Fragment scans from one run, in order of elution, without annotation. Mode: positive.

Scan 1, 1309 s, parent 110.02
# mz  Abundance
77.999  5
86.007  5
87.004  100
88.005  53
92.046  2
96.010  17
97.010  45
98.007  4
106.015  6

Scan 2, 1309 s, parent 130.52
# mz  Abundance
77.999  4
78.999  3
86.007  3
87.004  64
88.005  100
89.002  4
96.010  11
97.010  93
98.008  4
100.015  4
106.015  7
111.020  2
112.967  2
113.964  15
115.964  20
116.972  5

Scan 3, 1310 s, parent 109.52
# mz  Abundance
77.999  6
86.007  6
87.004  100
88.005  65
96.010  21
97.010  52
106.015  5

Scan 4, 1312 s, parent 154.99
# mz  Abundance
72.938  38
79.997  10
89.002  69
90.001  21
90.948  9
98.008  100
99.006  27
100.006  7
101.011  53
107.013  10
110.017  22
112.018  19
113.964  97
115.964  20
117.960  15
131.974  44
135.970  10
140.975  9

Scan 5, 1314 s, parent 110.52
# mz  Abundance
77.999  6
86.007  6
87.004  100
88.005  58
89.002  24
96.010  17
97.010  51
98.008  21
106.015  8

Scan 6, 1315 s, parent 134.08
# mz  Abundance
59.050  6
88.005  9
88.022  7
89.002  83
90.001  16
91.001  4
97.010  10
98.008  100
99.006  17
100.006  5
100.014  4
101.011  4
107.013  11
117.960  18
118.967  5
119.957  3
132.065  6
134.081  6

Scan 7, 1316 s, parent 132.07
# mz  Abundance
78.999  4
87.004  54
88.005  100
89.002  44
90.001  5
96.010  9
97.010  96
98.008  45
99.006  6
100.015  5
101.012  3
106.015  8
107.013  4
111.020  3
113.964  14
115.964  21
116.972  6
117.960  10

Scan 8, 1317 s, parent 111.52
# mz  Abundance
72.938  2
77.999  2
87.004  100
88.005  73
89.002  34
90.001  7
96.010  21
97.010  78
98.007  32
99.006  3
106.015  10
107.013  2

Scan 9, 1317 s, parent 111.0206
# mz  Abundance
77.999  4
86.007  4
87.004  100
88.005  71
89.002  30
96.010  20
97.010  72
98.008  27
106.015  7

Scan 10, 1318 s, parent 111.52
# mz  Abundance
72.938  4
77.999  6
78.999  2
79.997  2
87.004  100
88.005  94
89.002  38
90.001  7
96.010  25
97.010  86
98.008  46
99.006  7
106.015  3

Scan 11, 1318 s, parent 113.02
# mz  Abundance
54.001  3
56.928  3
70.030  7
71.030  100
73.047  37
77.004  4
80.035  37
85.976  3
88.005  96
89.002  73
90.001  8
91.001  4
91.058  29
97.010  98
98.008  70
99.006  19
106.015  5
111.092  6

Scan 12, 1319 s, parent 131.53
# mz  Abundance
78.999  4
86.097  2
87.005  50
88.005  100
89.002  42
96.010  10
97.010  97
98.008  40
100.015  4
101.012  3
106.015  9
107.013  4
111.021  2
112.967  2
113.964  12
115.964  20
116.972  5
117.960  7

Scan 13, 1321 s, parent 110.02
# mz  Abundance
72.938  2
77.999  7
86.007  3
87.004  100
88.005  79
89.002  2
96.010  18
97.010  47
106.015  7

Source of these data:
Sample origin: Nostoc punctiforme
Mass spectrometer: Q Exactive
Study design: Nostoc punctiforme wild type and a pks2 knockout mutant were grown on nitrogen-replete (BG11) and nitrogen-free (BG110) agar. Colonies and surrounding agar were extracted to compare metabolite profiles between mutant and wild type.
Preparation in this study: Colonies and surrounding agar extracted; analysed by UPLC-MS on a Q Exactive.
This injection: genotype: wild type; strain: ATCC 29133 (PCC 73102); extract: colony and surrounding agar; medium: BG11 agar (with nitrogen)
Project: Nostoc punctiforme ATCC 29133
